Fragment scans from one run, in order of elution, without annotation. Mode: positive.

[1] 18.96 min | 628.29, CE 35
> 498.16(999)
> 611.50(724)
> 478.29(655)
> 591.46(389)
> 612.52(382)
> 425.22(322)
> 229.56(303)
> 501.27(298)
> 405.11(294)
> 500.22(288)

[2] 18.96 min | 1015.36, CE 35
> 811.85(999)
> 519.18(949)
> 865.92(305)
> 287.35(220)
> 979.14(203)
> 926.82(172)
> 390.27(162)
> 970.39(115)
> 853.02(77)

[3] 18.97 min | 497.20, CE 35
> 480.22(999)
> 479.22(485)
> 204.02(177)
> 205.08(85)
> 367.22(79)
> 276.11(75)
> 294.06(72)
> 277.21(66)
> 221.88(60)
> 295.07(39)

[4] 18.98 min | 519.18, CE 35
> 447.27(999)
> 429.26(770)
> 316.14(496)
> 501.28(436)
> 448.28(257)
> 430.36(167)
> 502.34(155)
> 226.04(99)
> 411.22(78)
> 317.15(77)

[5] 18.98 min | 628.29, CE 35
> 498.18(999)
> 500.33(257)
> 497.04(250)
> 611.03(210)
> 519.31(188)
> 572.23(186)
> 467.45(184)
> 447.31(175)
> 612.40(173)
> 490.28(165)

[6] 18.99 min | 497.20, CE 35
> 480.21(999)
> 479.10(266)
> 204.02(165)
> 205.06(80)
> 221.96(78)
> 277.21(57)
> 293.98(52)
> 276.05(48)
> 367.21(44)
> 185.94(42)

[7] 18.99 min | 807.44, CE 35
> 564.51(999)
> 547.48(720)
> 679.46(643)
> 546.49(463)
> 790.41(236)
> 436.23(206)
> 789.41(124)
> 772.50(123)
> 661.56(72)
> 376.24(67)

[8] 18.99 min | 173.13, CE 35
> 127.16(999)
> 154.89(524)
> 116.01(438)
> 163.94(329)
> 129.94(329)
> 126.01(292)
> 131.92(238)
> 128.90(224)
> 145.19(219)
> 156.20(125)

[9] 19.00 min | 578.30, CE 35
> 447.05(999)

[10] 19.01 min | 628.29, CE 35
> 498.13(999)
> 590.95(268)
> 611.44(112)
> 501.49(99)
> 497.09(86)
> 571.01(86)
> 448.10(84)
> 481.89(73)
> 583.23(70)
> 445.17(68)

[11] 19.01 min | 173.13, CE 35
> 126.95(999)
> 115.88(854)
> 145.15(711)
> 155.12(672)
> 156.11(356)
> 130.07(252)
> 132.05(241)
> 141.18(184)
> 126.08(110)
> 58.95(94)

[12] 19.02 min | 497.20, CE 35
> 480.13(999)
> 204.01(153)
> 367.24(142)
> 479.14(129)
> 277.12(86)
> 205.09(70)
> 276.07(68)
> 295.05(47)
> 222.95(44)
> 221.89(43)

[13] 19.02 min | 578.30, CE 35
> 448.16(999)
> 447.07(462)
> 517.29(67)
> 399.16(49)
> 560.49(39)
> 305.90(28)
> 403.21(27)
> 535.26(26)
> 449.31(25)
> 316.30(24)

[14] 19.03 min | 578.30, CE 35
> 447.05(999)
> 560.37(28)
> 402.90(28)
> 448.97(21)

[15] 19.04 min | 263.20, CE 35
> 246.15(999)
> 227.89(243)
> 247.11(122)
> 218.23(87)
> 134.93(58)
> 174.07(31)
> 133.00(23)

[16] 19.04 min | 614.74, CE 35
> 482.94(999)
> 348.23(847)
> 556.28(805)
> 355.16(766)
> 570.18(690)
> 484.96(683)
> 597.59(491)
> 549.85(490)
> 466.74(484)
> 499.41(474)

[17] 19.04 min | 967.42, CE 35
> 561.40(999)
> 919.10(955)
> 560.26(690)
> 542.90(606)
> 888.78(561)
> 847.20(550)
> 837.88(426)
> 836.02(395)
> 872.52(376)
> 849.59(301)

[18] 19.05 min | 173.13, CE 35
> 155.15(999)
> 115.95(907)
> 126.99(652)
> 144.97(308)
> 130.05(258)
> 69.82(175)
> 131.00(169)
> 98.91(158)
> 128.02(131)
> 155.94(89)

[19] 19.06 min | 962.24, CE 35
> 944.71(999)
> 722.77(828)
> 739.29(794)
> 903.94(512)
> 555.34(446)
> 740.77(369)
> 844.05(323)
> 818.26(310)
> 848.51(290)
> 378.21(289)

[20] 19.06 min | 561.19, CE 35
> 543.36(999)
> 340.19(692)
> 460.23(399)
> 471.36(197)
> 489.38(164)
> 428.34(119)
> 358.36(67)
> 250.20(64)
> 544.36(62)
> 500.95(36)

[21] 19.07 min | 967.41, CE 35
> 931.16(999)
> 835.71(865)
> 764.35(714)
> 815.17(451)
> 837.48(366)
> 850.93(333)
> 639.70(314)
> 901.72(291)
> 944.06(271)
> 893.79(267)

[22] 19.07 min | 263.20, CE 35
> 246.06(999)
> 228.18(203)
> 247.06(114)
> 218.30(99)
> 134.84(23)

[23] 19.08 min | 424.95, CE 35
> 406.26(999)
> 156.03(395)
> 157.05(303)
> 269.21(288)
> 407.24(244)
> 278.15(229)
> 389.19(197)
> 367.34(196)
> 295.77(196)
> 293.30(157)

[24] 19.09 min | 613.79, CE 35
> 482.31(999)
> 460.50(882)
> 577.17(804)
> 461.23(692)
> 567.15(655)
> 595.42(570)
> 483.17(465)
> 577.90(431)
> 555.91(361)
> 510.30(329)

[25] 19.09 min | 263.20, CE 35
> 246.04(999)
> 228.05(104)
> 206.06(97)
> 218.12(92)
> 202.06(66)
> 131.94(53)
> 247.23(41)
> 210.07(21)

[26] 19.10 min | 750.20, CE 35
> 730.86(999)
> 632.06(964)
> 541.45(879)
> 618.52(807)
> 691.82(780)
> 561.21(732)
> 601.37(685)
> 732.17(506)
> 624.06(455)
> 674.95(449)

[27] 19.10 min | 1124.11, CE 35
> 1100.91(999)
> 1033.68(711)
> 1042.92(369)
> 942.62(362)
> 842.27(220)
> 876.50(210)
> 1087.87(175)
> 1093.90(153)
> 708.86(117)
> 812.79(117)

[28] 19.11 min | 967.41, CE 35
> 836.15(999)
> 908.79(604)
> 721.74(574)
> 949.52(551)
> 951.24(547)
> 813.18(541)
> 929.15(441)
> 650.53(423)
> 727.97(399)
> 720.15(390)

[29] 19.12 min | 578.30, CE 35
> 447.06(999)
> 272.05(24)

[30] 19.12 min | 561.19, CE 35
> 543.24(999)
> 340.24(574)
> 489.33(253)
> 460.28(235)
> 471.31(195)
> 429.23(45)
> 544.47(45)
> 501.19(42)
> 444.96(41)
> 268.16(38)

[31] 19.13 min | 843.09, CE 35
> 711.08(999)
> 682.28(715)
> 799.20(590)
> 824.30(431)
> 693.32(419)
> 502.00(417)
> 712.50(409)
> 783.11(407)
> 724.87(404)
> 727.21(366)

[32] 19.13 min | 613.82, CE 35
> 460.36(999)
> 482.24(656)
> 556.26(261)
> 466.26(231)
> 595.17(206)
> 461.29(200)
> 567.36(166)
> 595.95(155)
> 547.44(143)
> 498.25(131)

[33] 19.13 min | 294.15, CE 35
> 276.12(999)
> 248.09(26)

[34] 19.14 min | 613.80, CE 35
> 482.13(999)
> 460.30(914)
> 549.34(743)
> 595.31(459)
> 483.25(450)
> 484.35(321)
> 461.33(321)
> 498.24(303)
> 577.18(280)
> 554.16(266)

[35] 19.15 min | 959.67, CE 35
> 828.13(999)
> 913.08(586)
> 862.92(570)
> 828.93(497)
> 922.91(480)
> 943.14(409)
> 779.61(340)
> 882.67(261)
> 554.34(256)
> 594.35(227)

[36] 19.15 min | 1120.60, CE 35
> 988.96(999)
> 1054.27(967)
> 917.75(235)
> 1030.05(231)
> 870.22(225)
> 1020.06(210)
> 887.16(209)
> 1106.12(208)
> 909.77(155)
> 610.38(139)

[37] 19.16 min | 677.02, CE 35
> 545.25(999)
> 473.32(701)
> 564.91(534)
> 523.31(529)
> 657.88(525)
> 467.20(506)
> 509.23(506)
> 546.33(487)
> 613.35(425)
> 658.96(409)

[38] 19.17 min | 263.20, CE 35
> 131.94(999)
> 233.14(106)
> 199.05(52)
> 189.00(46)
> 245.18(45)
> 135.20(42)
> 150.04(40)
> 86.04(37)
> 149.40(36)
> 165.99(34)

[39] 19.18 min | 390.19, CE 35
> 259.08(999)
> 131.98(143)
> 241.10(23)

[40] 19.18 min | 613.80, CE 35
> 536.44(999)
> 460.67(811)
> 461.27(569)
> 483.32(390)
> 484.31(385)
> 551.27(241)
> 463.03(235)
> 482.51(230)
> 476.47(218)
> 567.75(194)

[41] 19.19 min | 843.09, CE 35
> 711.30(999)
> 712.02(781)
> 693.28(676)
> 727.16(671)
> 824.43(631)
> 825.49(564)
> 777.37(543)
> 584.05(472)
> 758.99(463)
> 744.28(331)

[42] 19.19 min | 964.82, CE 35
> 833.50(999)
> 873.67(815)
> 858.65(674)
> 748.79(662)
> 549.85(661)
> 886.88(559)
> 861.06(544)
> 928.83(490)
> 761.23(415)
> 751.84(398)

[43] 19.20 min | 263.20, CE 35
> 131.92(999)
> 245.01(48)
> 86.09(36)

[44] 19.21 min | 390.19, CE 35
> 259.03(999)
> 131.99(164)

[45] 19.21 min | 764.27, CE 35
> 543.27(999)
> 746.36(203)
> 692.37(100)
> 453.28(73)
> 663.40(42)
> 561.35(40)
> 351.22(39)

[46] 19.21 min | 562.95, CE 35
> 544.29(999)
> 341.10(422)
> 340.12(231)
> 545.27(221)
> 303.11(195)
> 472.28(158)
> 461.31(156)
> 304.19(151)
> 431.15(150)
> 490.27(114)

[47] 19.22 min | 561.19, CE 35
> 543.42(999)
> 340.19(757)
> 460.31(211)
> 471.43(185)
> 489.26(184)
> 542.81(170)
> 303.21(155)
> 465.79(96)
> 267.97(95)
> 249.96(75)

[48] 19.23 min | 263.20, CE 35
> 131.97(999)
> 245.07(109)
> 86.01(38)
> 149.91(35)
> 180.93(31)

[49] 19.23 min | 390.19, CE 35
> 259.14(999)
> 132.02(176)
> 241.11(33)

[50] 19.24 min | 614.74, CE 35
> 483.33(999)
> 499.44(396)
> 498.18(248)
> 467.20(155)
> 555.22(145)
> 260.16(136)
> 334.36(132)
> 461.54(122)
> 356.11(116)
> 597.35(111)

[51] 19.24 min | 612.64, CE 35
> 481.05(999)
> 460.38(435)
> 552.27(349)
> 594.21(291)
> 555.03(288)
> 595.41(281)
> 554.14(265)
> 575.83(243)
> 354.21(231)
> 529.34(199)

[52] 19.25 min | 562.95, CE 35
> 544.26(999)
> 341.25(433)
> 545.35(312)
> 431.18(259)
> 340.24(256)
> 490.29(156)
> 472.21(156)
> 461.42(144)
> 446.75(142)
> 460.62(124)

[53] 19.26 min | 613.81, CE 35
> 460.38(999)
> 548.24(648)
> 596.05(591)
> 483.35(333)
> 482.38(274)
> 355.14(245)
> 276.28(243)
> 578.23(230)
> 570.22(230)
> 522.65(223)

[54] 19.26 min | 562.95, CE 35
> 544.26(999)
> 545.24(929)
> 340.20(645)
> 341.27(459)
> 431.37(214)
> 461.56(204)
> 304.22(190)
> 490.36(148)
> 462.38(139)
> 251.33(136)

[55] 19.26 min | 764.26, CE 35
> 543.24(999)
> 453.19(117)
> 746.48(102)
> 692.36(76)
> 745.85(52)
> 663.28(50)
> 561.27(43)
> 351.25(30)
> 718.04(20)

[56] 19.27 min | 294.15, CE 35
> 276.14(999)
> 248.15(32)

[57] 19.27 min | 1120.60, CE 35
> 983.81(999)
> 1084.81(765)
> 989.43(312)
> 1073.86(211)
> 858.55(211)
> 978.69(205)
> 346.85(199)
> 541.40(193)
> 1053.35(156)
> 990.32(117)

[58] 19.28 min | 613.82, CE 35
> 482.38(999)
> 460.34(651)
> 483.25(240)
> 596.29(220)
> 595.11(189)
> 355.21(183)
> 548.83(180)
> 498.11(174)
> 554.22(173)
> 496.61(167)

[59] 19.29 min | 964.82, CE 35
> 833.43(999)
> 856.37(494)
> 429.77(468)
> 818.28(466)
> 890.33(348)
> 447.96(314)
> 409.94(108)

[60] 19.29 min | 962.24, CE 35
> 555.52(999)
> 943.59(438)
> 904.34(350)
> 718.28(337)
> 827.41(276)
> 448.69(257)
> 554.89(251)
> 846.37(216)
> 899.82(165)
> 915.78(149)

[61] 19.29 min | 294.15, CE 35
> 276.13(999)
> 248.04(34)

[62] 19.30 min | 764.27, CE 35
> 543.22(999)
> 746.32(206)
> 453.18(79)
> 692.45(62)
> 663.34(62)
> 351.20(54)
> 561.36(33)
> 632.78(30)
> 615.06(22)
> 340.10(21)

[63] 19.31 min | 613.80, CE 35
> 460.43(999)
> 567.52(965)
> 496.18(963)
> 482.52(857)
> 483.30(613)
> 575.08(505)
> 568.37(429)
> 498.30(403)
> 462.61(328)
> 461.41(270)

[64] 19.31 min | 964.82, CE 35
> 881.46(999)
> 898.24(854)
> 946.03(566)
> 906.61(555)
> 833.10(550)
> 833.77(386)
> 874.18(307)
> 918.82(287)
> 918.05(269)
> 838.15(250)

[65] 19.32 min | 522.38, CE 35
> 391.01(999)
> 303.12(382)
> 504.35(303)
> 505.38(234)
> 450.21(205)
> 264.13(117)
> 405.08(116)
> 465.04(108)
> 318.15(106)
> 456.67(103)

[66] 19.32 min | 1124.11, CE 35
> 435.75(999)
> 437.47(781)

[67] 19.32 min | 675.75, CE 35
> 473.24(999)
> 610.50(998)
> 541.19(928)
> 628.96(873)
> 646.22(461)
> 523.26(361)
> 540.08(304)
> 629.65(291)
> 544.14(227)

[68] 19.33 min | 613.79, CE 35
> 460.76(999)
> 497.21(361)
> 480.65(253)
> 461.51(250)
> 496.24(231)
> 582.65(173)
> 418.47(167)
> 394.13(162)
> 498.26(158)
> 499.12(143)

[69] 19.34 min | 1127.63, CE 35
> 865.12(999)
> 880.55(773)
> 1029.85(401)
> 1059.52(380)
> 1089.05(352)
> 946.36(292)
> 1011.29(229)
> 498.43(182)
> 886.90(156)
> 1109.23(131)

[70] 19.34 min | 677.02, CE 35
> 544.82(999)
> 586.84(864)
> 556.21(581)
> 541.08(475)
> 551.42(406)
> 499.71(339)
> 588.00(326)
> 592.82(274)
> 625.80(273)
> 333.11(126)

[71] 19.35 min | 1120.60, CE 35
> 1073.97(999)
> 1084.24(575)
> 1004.04(485)
> 1082.63(453)
> 840.96(355)
> 903.96(330)
> 988.98(281)
> 944.89(221)
> 716.83(193)
> 1066.82(157)

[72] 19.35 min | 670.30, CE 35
> 532.38(999)
> 602.25(938)
> 521.27(881)
> 552.47(850)
> 634.24(786)
> 619.15(756)
> 651.22(724)
> 638.37(481)
> 542.17(394)
> 584.79(279)

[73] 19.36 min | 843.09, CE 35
> 712.29(999)
> 711.29(949)
> 758.77(498)
> 830.77(422)
> 807.20(407)
> 306.00(389)
> 611.33(380)
> 782.17(346)
> 777.70(344)
> 336.20(286)

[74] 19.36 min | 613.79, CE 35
> 556.24(999)
> 555.21(447)
> 466.20(430)
> 403.00(399)
> 570.50(365)
> 568.38(342)
> 549.29(246)
> 399.07(238)
> 324.69(236)
> 481.95(227)

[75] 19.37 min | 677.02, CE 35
> 611.57(999)
> 658.00(738)
> 375.21(541)
> 630.41(453)
> 558.49(357)
> 616.44(298)
> 592.06(197)
> 619.12(195)
> 605.33(141)
> 561.34(96)

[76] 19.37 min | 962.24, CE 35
> 943.36(999)
> 895.61(720)
> 727.99(694)
> 846.37(551)
> 758.56(505)
> 900.49(503)
> 938.79(437)
> 849.65(430)
> 756.17(417)
> 899.63(370)

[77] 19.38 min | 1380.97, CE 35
> 829.66(999)
> 954.68(899)
> 411.58(511)
> 983.40(507)

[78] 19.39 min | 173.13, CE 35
> 116.15(999)
> 126.88(862)
> 154.86(722)
> 132.13(273)
> 86.09(128)

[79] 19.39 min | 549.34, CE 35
> 418.35(999)
> 492.34(21)

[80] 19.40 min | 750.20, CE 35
> 634.22(999)
> 619.09(775)
> 618.14(570)
> 546.49(535)
> 685.26(401)
> 682.44(392)
> 353.83(379)
> 639.01(372)
> 730.99(365)
> 621.34(354)

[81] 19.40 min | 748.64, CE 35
> 544.87(999)
> 731.02(556)
> 682.67(517)
> 711.44(474)
> 668.68(429)
> 439.51(420)
> 630.68(385)
> 708.56(348)
> 683.55(326)
> 555.83(287)

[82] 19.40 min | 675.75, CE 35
> 513.02(999)
> 609.47(614)
> 618.62(527)
> 510.45(272)
> 543.91(209)
> 624.16(125)
> 634.36(117)
> 558.96(116)

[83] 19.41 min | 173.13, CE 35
> 116.82(999)
> 88.98(912)
> 115.73(814)
> 143.98(739)
> 108.76(573)
> 127.84(247)

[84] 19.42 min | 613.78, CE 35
> 460.37(999)
> 482.28(723)
> 461.22(318)
> 545.22(299)
> 555.19(199)
> 498.11(194)
> 549.54(187)
> 547.54(156)
> 567.09(129)
> 550.33(120)

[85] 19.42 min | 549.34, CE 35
> 418.31(999)
> 506.30(20)

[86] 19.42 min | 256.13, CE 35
> 155.98(999)
> 238.09(518)
> 210.12(480)
> 110.00(47)

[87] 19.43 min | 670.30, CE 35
> 653.37(999)
> 555.18(598)
> 584.53(469)
> 652.41(437)
> 523.54(341)
> 602.34(330)
> 551.29(328)
> 661.47(327)
> 651.22(320)
> 289.32(307)

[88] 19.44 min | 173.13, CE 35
> 131.98(999)
> 116.13(548)
> 138.13(454)
> 155.08(443)
> 126.97(418)
> 125.12(417)
> 155.85(344)

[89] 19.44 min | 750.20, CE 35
> 618.39(999)
> 683.95(701)
> 704.38(607)
> 712.64(600)
> 684.66(483)
> 731.90(467)
> 574.42(355)
> 664.03(340)
> 276.16(327)
> 734.12(295)

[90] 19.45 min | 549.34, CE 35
> 418.38(999)
> 397.20(23)

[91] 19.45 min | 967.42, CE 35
> 949.47(999)
> 948.48(529)
> 901.55(429)
> 790.26(365)
> 636.73(304)
> 543.36(210)
> 895.27(201)
> 891.13(192)
> 820.95(150)
> 735.62(112)

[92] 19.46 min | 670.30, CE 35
> 532.34(999)
> 552.17(779)
> 544.25(604)
> 580.07(477)
> 652.27(386)
> 605.24(365)
> 550.16(364)
> 541.42(346)
> 626.01(320)
> 650.72(285)

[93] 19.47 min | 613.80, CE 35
> 460.29(999)
> 548.71(586)
> 495.16(578)
> 481.95(453)
> 498.32(326)
> 595.94(301)
> 567.04(286)
> 499.03(247)
> 555.70(240)
> 354.85(208)

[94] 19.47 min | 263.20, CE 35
> 246.25(999)
> 228.10(297)
> 132.01(181)
> 133.09(154)
> 218.09(144)
> 245.57(132)
> 197.87(63)
> 236.10(54)
> 247.07(45)
> 143.86(40)

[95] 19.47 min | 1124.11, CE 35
> 380.22(999)
> 592.95(684)
> 920.06(656)
> 308.96(568)
> 346.75(482)

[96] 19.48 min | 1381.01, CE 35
> 769.16(999)
> 532.30(702)
> 624.92(443)

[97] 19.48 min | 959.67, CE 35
> 915.58(999)
> 762.31(761)
> 828.07(668)
> 748.87(626)
> 893.73(551)
> 792.49(456)
> 833.11(374)
> 940.80(372)
> 703.42(363)
> 801.72(331)

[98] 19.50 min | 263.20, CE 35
> 246.13(999)
> 228.15(377)
> 217.95(140)
> 206.07(46)
> 219.82(45)
> 247.01(44)
> 198.14(41)
> 134.91(41)
> 210.08(40)
> 132.05(34)

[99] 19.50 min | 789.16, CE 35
> 687.49(999)
> 657.29(433)
> 672.88(420)
> 274.00(392)
> 691.66(347)
> 671.01(267)
> 744.80(220)
> 673.91(111)
> 528.19(108)
> 437.26(96)

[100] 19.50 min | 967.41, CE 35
> 949.40(999)
> 835.96(682)
> 901.40(461)
> 453.61(453)
> 931.92(418)
> 851.07(335)
> 944.11(335)
> 746.50(318)
> 836.80(308)
> 764.38(305)

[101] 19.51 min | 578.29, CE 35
> 447.09(999)
> 462.33(86)
> 560.63(79)
> 357.11(36)
> 271.86(32)
> 295.37(28)
> 460.40(26)
> 463.34(25)
> 520.19(25)
> 435.36(23)

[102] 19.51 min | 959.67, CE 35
> 926.66(999)
> 470.03(667)
> 942.33(347)
> 843.76(311)
> 312.20(291)
> 828.01(198)

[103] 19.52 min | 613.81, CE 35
> 482.34(999)
> 459.97(460)
> 485.37(379)
> 373.45(349)
> 468.15(287)
> 570.42(282)
> 481.68(272)
> 498.14(200)
> 461.47(195)
> 574.81(163)

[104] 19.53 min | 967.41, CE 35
> 447.41(999)
> 948.33(313)
> 895.16(302)
> 669.28(244)
> 543.26(215)

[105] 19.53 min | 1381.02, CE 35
> 441.92(999)
> 1082.57(669)

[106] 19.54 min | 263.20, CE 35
> 246.10(999)
> 227.99(436)
> 218.01(186)
> 132.58(158)
> 134.84(80)
> 206.05(52)
> 133.18(26)
> 200.05(25)
> 247.20(22)

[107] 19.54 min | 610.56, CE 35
> 493.22(999)
> 552.35(675)
> 495.00(565)
> 463.27(560)
> 553.34(543)
> 564.07(526)
> 449.24(420)
> 357.93(398)
> 455.51(350)
> 491.95(338)

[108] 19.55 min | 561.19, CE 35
> 543.31(999)
> 340.20(739)
> 460.22(260)
> 471.32(198)
> 489.22(189)
> 544.32(62)
> 501.34(50)
> 358.15(48)
> 250.10(37)
> 461.13(31)

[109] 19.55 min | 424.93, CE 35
> 367.29(999)
> 288.34(546)
> 405.71(496)
> 272.15(477)
> 293.20(476)
> 155.89(465)
> 270.27(394)
> 407.29(386)
> 157.08(317)
> 278.73(301)

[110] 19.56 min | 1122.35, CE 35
> 990.63(999)
> 757.96(277)
> 971.32(232)
> 310.95(208)
> 828.88(102)
> 572.60(78)
> 318.83(73)

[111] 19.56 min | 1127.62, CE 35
> 1109.24(999)
> 995.85(378)
> 441.29(255)
> 1009.01(199)
> 1107.68(199)
> 1091.23(169)
> 594.47(92)
> 969.88(87)

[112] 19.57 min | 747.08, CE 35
> 729.50(999)
> 438.19(870)
> 615.46(704)
> 485.38(446)
> 711.52(431)
> 544.94(430)
> 698.15(407)
> 430.22(370)
> 543.29(294)
> 727.75(257)

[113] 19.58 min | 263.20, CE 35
> 132.04(999)
> 85.92(56)
> 133.89(51)
> 185.03(29)

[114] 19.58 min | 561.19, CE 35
> 543.27(999)
> 340.18(723)
> 460.32(338)
> 471.22(226)
> 489.29(198)
> 358.24(58)
> 250.16(52)
> 244.24(39)
> 544.41(39)

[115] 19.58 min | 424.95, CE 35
> 367.04(999)
> 406.32(492)
> 293.45(478)
> 272.07(409)
> 288.15(298)
> 407.17(296)
> 415.89(275)
> 156.06(258)
> 286.78(242)
> 294.32(223)

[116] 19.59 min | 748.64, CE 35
> 730.40(999)
> 294.32(502)
> 617.06(390)
> 681.95(381)
> 712.34(342)
> 616.33(319)
> 739.31(298)
> 438.35(274)
> 717.78(263)
> 692.16(257)

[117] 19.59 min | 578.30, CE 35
> 447.06(999)
> 560.24(38)
> 574.01(26)
> 448.28(23)
> 351.27(21)

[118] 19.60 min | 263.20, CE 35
> 131.93(999)
> 245.02(116)
> 150.06(39)
> 197.26(37)
> 246.19(34)
> 221.18(29)
> 229.44(22)
> 230.88(21)

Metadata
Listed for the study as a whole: food metagenome, blank sample
Acquired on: LTQ-FT (Thermo Fisher Scientific)
Sample: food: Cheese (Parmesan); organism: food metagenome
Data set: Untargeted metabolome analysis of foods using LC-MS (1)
